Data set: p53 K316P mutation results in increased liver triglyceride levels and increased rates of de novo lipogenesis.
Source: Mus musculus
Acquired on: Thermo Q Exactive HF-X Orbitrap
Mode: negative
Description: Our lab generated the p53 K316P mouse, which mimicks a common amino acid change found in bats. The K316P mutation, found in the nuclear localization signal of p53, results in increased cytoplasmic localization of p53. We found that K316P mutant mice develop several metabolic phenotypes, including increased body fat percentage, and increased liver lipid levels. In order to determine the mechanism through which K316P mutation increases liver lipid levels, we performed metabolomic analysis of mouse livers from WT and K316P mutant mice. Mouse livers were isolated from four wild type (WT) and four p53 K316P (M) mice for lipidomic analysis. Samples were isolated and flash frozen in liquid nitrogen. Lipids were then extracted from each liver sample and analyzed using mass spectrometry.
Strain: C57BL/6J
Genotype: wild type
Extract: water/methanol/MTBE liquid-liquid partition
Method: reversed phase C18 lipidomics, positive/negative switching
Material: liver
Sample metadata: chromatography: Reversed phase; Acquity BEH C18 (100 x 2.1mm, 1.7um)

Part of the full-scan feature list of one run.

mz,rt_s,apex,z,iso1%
864.5314,918,1.6e5,-,-
376.9857,918,1.3e5,-,-
535.0020,918,1.2e5,-,-
477.0170,918,1.2e5,-,-
459.0262,918,1.1e5,-,-
401.0041,918,1.0e5,-,-
323.1066,918,8.8e4,-,-
323.0135,918,7.5e4,-,-
229.0725,918,6.3e4,-,-
387.1211,919,1.6e5,-,-
247.0000,919,1.1e5,-,-
385.0102,919,9.3e4,-,-
404.9978,919,8.8e4,-,-
370.9946,919,8.8e4,-,-
862.5839,921,3.2e5,-,-
1456.2113,921,3.0e5,-,-
1201.8387,921,1.9e5,-,-
843.0650,921,1.7e5,-,-
440.9989,921,1.6e5,-,-
389.0047,921,1.3e5,-,-
1265.9814,921,1.0e5,-,-
437.0040,921,9.5e4,-,-
486.9824,921,8.0e4,-,-
454.9949,921,7.6e4,-,-
1800.1162,922,5.6e5,-,-
218.7255,922,3.0e5,-,-
647.6724,922,2.5e5,-,-
794.5713,922,1.9e5,-,-
537.0173,922,1.4e5,-,-
292.9836,922,1.4e5,-,-
327.0062,922,1.3e5,-,-
426.9829,922,1.1e5,-,-
859.6926,922,1.1e5,-,-
469.0103,922,1.0e5,-,-
497.0051,922,9.1e4,-,-
399.0064,922,9.0e4,-,-
367.0009,922,9.0e4,-,-
346.9940,922,8.1e4,-,-
244.9844,922,7.3e4,-,-
1716.5357,923,2.5e5,-,-
259.0172,923,1.4e5,-,-
420.9918,923,1.2e5,-,-
482.9890,923,1.2e5,-,-
348.9908,923,1.2e5,-,-
347.0125,923,1.1e5,-,-
291.0069,923,1.0e5,-,-
362.9889,923,1.0e5,-,-
541.0309,923,1.0e5,-,-
443.0132,923,1.0e5,-,-
365.0041,923,9.6e4,-,-
218.7181,923,9.5e4,-,-
479.0134,923,9.5e4,-,-
467.0134,923,8.8e4,-,-
960.8986,925,3.0e5,-,-
633.6569,925,2.7e5,-,-
1096.1358,925,1.8e5,-,-
609.5590,925,1.5e5,-,-
331.0003,925,1.4e5,-,-
555.0079,925,1.1e5,-,-
431.0129,925,1.1e5,-,-
393.1725,925,8.7e4,-,-
1216.8303,926,1.5e5,-,-
475.0009,926,1.3e5,-,-
284.9969,926,1.0e5,-,-
1075.0729,926,9.7e4,-,-
487.0017,926,9.1e4,-,-
832.6038,926,8.8e4,-,-
675.7035,927,3.1e5,-,-
831.6612,927,1.9e5,-,-
413.0040,927,1.6e5,-,-
314.9874,927,1.3e5,-,-
1141.0472,927,1.2e5,-,-
367.2165,927,9.6e4,-,-
863.5514,929,2.8e5,-,-
350.1259,929,2.5e5,-,-
738.5089,929,2.3e5,-,-
694.6363,929,1.1e5,-,-
279.0066,929,8.8e4,-,-
330.9815,929,7.9e4,-,-
485.0235,929,7.5e4,-,-
452.9982,930,1.4e5,-,-
298.9934,930,1.4e5,-,-
279.1637,930,1.3e5,-,-
573.3318,930,1.3e5,-,-
290.9871,930,1.2e5,-,-
511.0199,930,9.4e4,-,-
421.2269,930,8.7e4,-,-
888.5983,931,3.6e5,2,100
430.9950,931,1.6e5,-,-
382.9949,931,1.3e5,-,-
437.0237,931,1.2e5,-,-
732.7689,931,1.1e5,-,-
569.0234,931,1.0e5,-,-
648.0462,931,9.4e4,-,-
296.9969,931,8.8e4,-,-
661.6878,933,3.4e5,1,49
387.1213,933,1.8e5,-,-
1819.1940,933,1.3e5,-,-
790.5409,934,3.1e5,-,-
435.0071,934,9.6e4,-,-
495.0073,934,9.6e4,-,-
533.0044,934,8.8e4,-,-
1717.5411,935,3.6e5,-,-
699.4983,935,1.4e5,-,-
515.0333,935,1.4e5,-,-
878.5932,935,1.0e5,-,-
388.9855,935,9.0e4,-,-
339.0070,935,8.6e4,-,-
834.5298,937,3.2e5,-,-
743.5441,937,2.2e5,1,54
843.8928,937,1.8e5,1,57
300.9915,937,1.7e5,-,-
361.0099,937,1.4e5,-,-
318.9821,937,1.3e5,-,-
445.0105,937,1.1e5,-,-
499.0205,937,1.1e5,-,-
343.0002,937,9.2e4,-,-
354.9814,937,8.7e4,-,-
605.0045,938,1.2e5,-,-
416.9977,938,1.2e5,-,-
447.0079,938,1.2e5,-,-
374.9888,938,1.1e5,-,-
395.0128,938,9.9e4,-,-
292.9839,938,9.8e4,-,-
676.7066,940,1.8e5,-,-
1765.9457,940,1.2e5,-,-
305.0028,940,1.2e5,-,-
521.0233,940,1.0e5,-,-
512.9974,940,1.0e5,-,-
396.9907,940,8.9e4,-,-
339.2002,941,9.0e5,-,-
862.6087,941,4.2e5,-,-
805.5797,941,1.9e5,-,-
704.7381,941,1.9e5,-,-
669.4580,941,1.5e5,-,-
856.6038,941,1.4e5,-,-
442.9944,941,1.3e5,-,-
1185.8346,941,1.3e5,-,-
485.0045,941,1.3e5,-,-
370.9943,941,1.2e5,-,-
540.9921,941,9.4e4,-,-
387.0073,941,7.6e4,-,-
381.2322,942,2.8e5,-,-
490.9950,942,1.4e5,-,-
669.0526,942,1.2e5,-,-
355.0000,942,1.1e5,-,-
449.0045,942,1.0e5,-,-
1523.2680,944,2.9e5,1,116
690.7223,944,1.7e5,-,-
1819.1977,944,1.4e5,-,-
878.5951,944,1.2e5,-,-
1265.9803,944,1.2e5,-,-
421.0104,944,1.1e5,-,-
801.8076,944,9.1e4,-,-
334.9940,944,8.8e4,-,-
1783.5884,945,2.1e5,-,-
829.8772,945,1.4e5,-,-
815.8617,945,1.4e5,-,-
469.0103,945,1.2e5,-,-
835.5338,946,2.4e5,-,-
316.9840,946,1.4e5,-,-
708.6519,946,1.4e5,-,-
365.0040,946,1.3e5,-,-
861.6046,946,1.2e5,-,-
487.0203,946,1.2e5,-,-
427.0004,946,1.1e5,-,-
451.0194,946,1.1e5,-,-
426.9828,946,1.0e5,-,-
351.0069,946,1.0e5,-,-
250.9949,946,9.8e4,-,-
339.0068,946,9.7e4,-,-
281.0032,946,8.6e4,-,-
218.7236,948,1.9e5,-,-
415.0010,948,1.3e5,-,-
672.4701,948,1.3e5,-,-
529.3060,948,1.3e5,-,-
437.0032,948,1.3e5,-,-
326.9882,948,1.2e5,-,-
365.2367,948,1.1e5,-,-
299.2592,948,8.9e4,-,-
417.2111,948,7.3e4,-,-
1622.2902,949,5.5e5,1,91
218.7294,949,1.8e5,-,-
310.1779,949,1.8e5,-,-
452.9979,949,1.4e5,-,-
1799.2307,949,1.3e5,-,-
236.9957,949,1.1e5,-,-
425.0222,949,1.0e5,-,-
1476.9992,950,1.5e5,-,-
312.9917,950,1.0e5,-,-
302.9873,950,9.5e4,-,-
323.1897,950,9.5e4,-,-
420.9909,950,9.1e4,-,-
703.7347,952,2.7e5,-,-
864.5433,952,1.5e5,-,-
1454.0041,952,1.2e5,-,-
886.9436,952,1.1e5,-,-
344.9973,952,8.3e4,-,-
717.7504,953,3.1e5,1,55
689.7191,953,3.1e5,-,-
